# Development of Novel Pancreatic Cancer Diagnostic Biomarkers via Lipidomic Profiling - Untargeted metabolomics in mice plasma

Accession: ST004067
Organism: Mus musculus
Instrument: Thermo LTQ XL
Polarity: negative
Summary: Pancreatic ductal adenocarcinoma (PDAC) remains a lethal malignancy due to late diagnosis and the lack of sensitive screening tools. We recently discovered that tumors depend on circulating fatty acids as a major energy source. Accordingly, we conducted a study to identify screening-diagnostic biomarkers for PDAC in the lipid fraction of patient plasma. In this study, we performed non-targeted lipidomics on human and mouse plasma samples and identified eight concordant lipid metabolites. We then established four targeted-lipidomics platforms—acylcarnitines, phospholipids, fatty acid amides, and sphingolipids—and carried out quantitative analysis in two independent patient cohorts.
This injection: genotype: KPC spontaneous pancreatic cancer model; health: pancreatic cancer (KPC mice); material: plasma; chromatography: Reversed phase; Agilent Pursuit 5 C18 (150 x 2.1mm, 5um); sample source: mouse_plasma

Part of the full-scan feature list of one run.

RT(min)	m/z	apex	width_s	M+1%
9.47	187.133	3.7e4	13	-
9.47	271.226	3.7e4	26	-
9.59	77.192	4.4e4	7	-
9.59	93.401	4.1e4	3	-
9.60	828.650	8.0e4	10	55
9.60	527.443	7.1e4	8	-
9.66	854.667	1.5e5	11	48
9.66	684.609	9.7e4	11	49
9.67	115.319	7.2e4	5	-
9.67	145.949	6.0e4	5	-
9.67	77.196	5.0e4	3	-
9.67	93.408	4.5e4	3	-
9.71	710.625	7.9e4	11	-
9.75	77.190	3.9e4	3	-
9.75	93.399	3.5e4	3	-
9.79	215.008	7.5e4	32	-
9.79	187.133	3.6e4	4	-
9.86	271.226	4.1e4	32	-
9.86	299.257	3.8e4	34	-
9.90	571.500	2.3e5	9	-
9.90	172.981	1.2e5	5	-
9.90	139.006	7.7e4	44	-
9.90	173.117	6.2e4	35	-
9.90	257.210	5.1e4	33	-
9.90	313.273	3.7e4	30	-
9.93	572.503	8.9e4	9	-
9.93	145.952	4.5e4	5	-
9.93	285.242	4.4e4	34	-
9.93	243.195	4.1e4	34	-
9.94	115.320	3.6e4	7	-
10.00	157.011	7.2e4	35	-
10.03	384.933	3.7e4	16	-
10.06	316.946	1.1e5	38	-
10.07	248.959	2.3e5	38	-
10.07	238.930	3.6e4	13	-
10.07	127.037	2.7e4	14	-
10.08	112.985	6.3e5	42	-
10.08	180.972	1.3e5	41	-
10.08	154.973	6.0e4	36	-
10.08	102.956	5.4e4	22	-
10.21	229.179	3.6e4	5	-
10.21	187.133	3.6e4	10	-
10.28	831.653	2.3e4	7	-
10.28	115.328	2.0e4	5	-
10.29	239.066	2.5e4	14	-
10.32	102.975	1.9e4	6	-
10.33	857.669	9.9e4	14	56
10.33	115.307	3.0e4	4	-
10.33	229.024	2.9e4	12	-
10.33	145.934	2.6e4	3	-
10.40	110.984	5.1e4	74	-
10.40	115.317	4.5e4	3	-
10.40	186.981	4.5e4	8	-
10.40	842.666	3.7e4	9	-
10.40	669.574	2.4e4	12	-
10.44	698.625	8.0e4	10	47
10.51	313.272	2.6e4	8	-
10.56	115.315	4.5e4	12	-
10.56	145.943	3.8e4	5	-
10.56	299.257	3.2e4	15	-
10.56	271.226	2.9e4	14	-
10.57	257.210	3.6e4	134	-
10.57	285.241	3.2e4	17	-
10.60	243.195	3.2e4	14	-
10.67	666.599	1.1e5	13	46
10.75	692.614	3.3e5	10	49
10.75	682.586	7.1e4	12	50
10.82	229.179	3.4e4	11	-
10.93	327.288	2.5e4	9	-
10.93	201.148	2.3e4	12	-
10.94	115.331	3.0e4	5	-
11.05	172.982	7.4e4	3	-
11.06	306.917	2.7e4	22	-
11.24	243.195	4.0e4	54	-
11.24	271.226	3.2e4	48	-
11.24	201.148	3.0e4	9	-
11.25	313.273	2.9e4	27	-
11.27	172.966	8.7e4	34	-
11.27	285.242	3.7e4	112	-
11.27	299.257	3.4e4	72	-
11.27	229.179	3.3e4	8	-
11.32	856.682	3.8e4	11	-
11.38	712.641	1.0e5	12	43
11.45	115.319	3.6e4	4	-
11.49	187.133	2.5e4	5	-
11.57	306.917	2.7e4	9	-
11.64	680.615	1.6e5	11	40
11.68	172.981	8.6e4	11	-
11.68	670.587	4.8e4	7	-
11.79	599.530	3.4e5	12	42
11.79	384.933	6.9e4	47	-
11.80	115.316	4.1e4	7	-
11.80	229.179	3.5e4	20	-
11.82	306.917	4.3e4	38	-
12.09	299.257	2.8e4	5	-
12.12	157.011	6.5e4	136	-
12.12	186.981	2.9e4	12	-
12.14	174.955	3.3e4	38	-
12.14	271.226	2.7e4	15	-
12.15	243.195	3.1e4	45	-
